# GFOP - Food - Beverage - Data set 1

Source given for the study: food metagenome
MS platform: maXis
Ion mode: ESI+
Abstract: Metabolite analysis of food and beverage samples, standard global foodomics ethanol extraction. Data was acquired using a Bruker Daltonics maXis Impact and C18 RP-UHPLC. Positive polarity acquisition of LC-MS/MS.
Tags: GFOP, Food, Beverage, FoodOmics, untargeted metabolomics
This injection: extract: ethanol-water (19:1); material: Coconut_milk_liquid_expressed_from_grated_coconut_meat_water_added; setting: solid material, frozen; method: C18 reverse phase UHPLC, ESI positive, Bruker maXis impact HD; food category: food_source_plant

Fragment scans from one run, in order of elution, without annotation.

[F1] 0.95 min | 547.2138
```
144.0804:20
146.0587:88
147.0658:25
159.0908:25
188.0707:999
189.0735:118
205.0968:269
206.0993:33
383.0895:21
```

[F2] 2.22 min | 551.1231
```
135.0434:73
145.0300:57
163.0395:999
164.0457:45
195.0890:111
213.0053:37
231.0208:45
249.0290:29
255.0188:30
273.0267:64
375.0395:27
377.0838:22
387.0619:26
393.0548:48
394.0514:21
405.0688:44
411.0593:112
412.0632:34
423.0786:26
429.0697:166
430.0733:32
447.0779:38
```

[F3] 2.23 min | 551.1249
```
135.0455:43
145.0285:63
163.0395:999
164.0430:77
195.0895:143
231.0178:37
249.0286:54
273.0299:82
341.0619:26
351.0393:34
374.0739:30
377.0753:22
387.0618:58
393.0483:47
405.0707:30
411.0605:106
423.0791:29
429.0683:140
430.0736:28
447.0912:27
```

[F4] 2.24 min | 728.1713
```
163.0390:414
164.0423:41
355.1038:80
374.0763:27
377.0844:999
378.0880:131
```

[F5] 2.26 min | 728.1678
```
163.0390:350
164.0425:35
215.0548:26
355.1040:52
377.0847:999
378.0885:135
```

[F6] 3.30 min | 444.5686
```
72.0801:28
86.0975:69
102.0555:37
120.0809:455
121.0832:38
127.0863:34
129.1018:78
155.0803:53
215.1395:24
219.1487:50
226.1551:100
233.1638:119
234.1679:36
243.1329:24
302.0361:57
317.0645:999
393.7101:46
394.2070:37
422.2193:70
422.7305:23
432.2210:45
433.2108:29
```

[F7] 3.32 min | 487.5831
```
72.0780:21
84.0448:31
86.0958:28
102.0536:22
120.0811:235
127.0860:37
129.0984:30
155.0812:27
219.1474:32
226.1515:32
233.1634:100
247.1429:22
251.1101:22
261.1556:22
287.0525:35
315.0493:47
316.0582:44
331.0812:999
339.0423:24
355.0413:22
458.2315:28
```

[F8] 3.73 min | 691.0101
```
70.0659:41
86.0969:109
110.0696:80
115.0847:29
116.0682:70
128.1045:44
129.1022:29
130.0649:23
159.0914:47
167.0894:28
173.1277:999
174.1321:91
201.1221:149
230.1184:23
239.1494:25
355.1716:112
356.1779:33
357.1795:40
637.2343:24
640.7327:57
641.2269:53
641.4840:34
```

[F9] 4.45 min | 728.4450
```
147.0417:71
192.1545:46
205.0850:739
206.0892:131
262.1426:257
263.1461:106
276.1565:203
316.2071:51
333.2168:182
465.1287:59
537.1996:44
537.2971:854
538.2968:320
539.3001:44
725.2430:44
728.4441:999
```

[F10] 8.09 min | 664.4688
```
365.1035:160
540.0047:35
622.0283:441
623.0101:38
664.4687:999
```

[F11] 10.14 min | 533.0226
```
185.0428:117
203.0523:284
354.8164:35
365.1036:999
366.1083:150
381.7977:42
426.8001:35
531.3985:34
```

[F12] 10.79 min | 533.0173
```
185.0416:140
203.0532:294
221.0638:27
282.2814:42
336.8039:37
365.1053:999
366.1070:173
367.1079:49
381.8011:33
531.3832:34
```
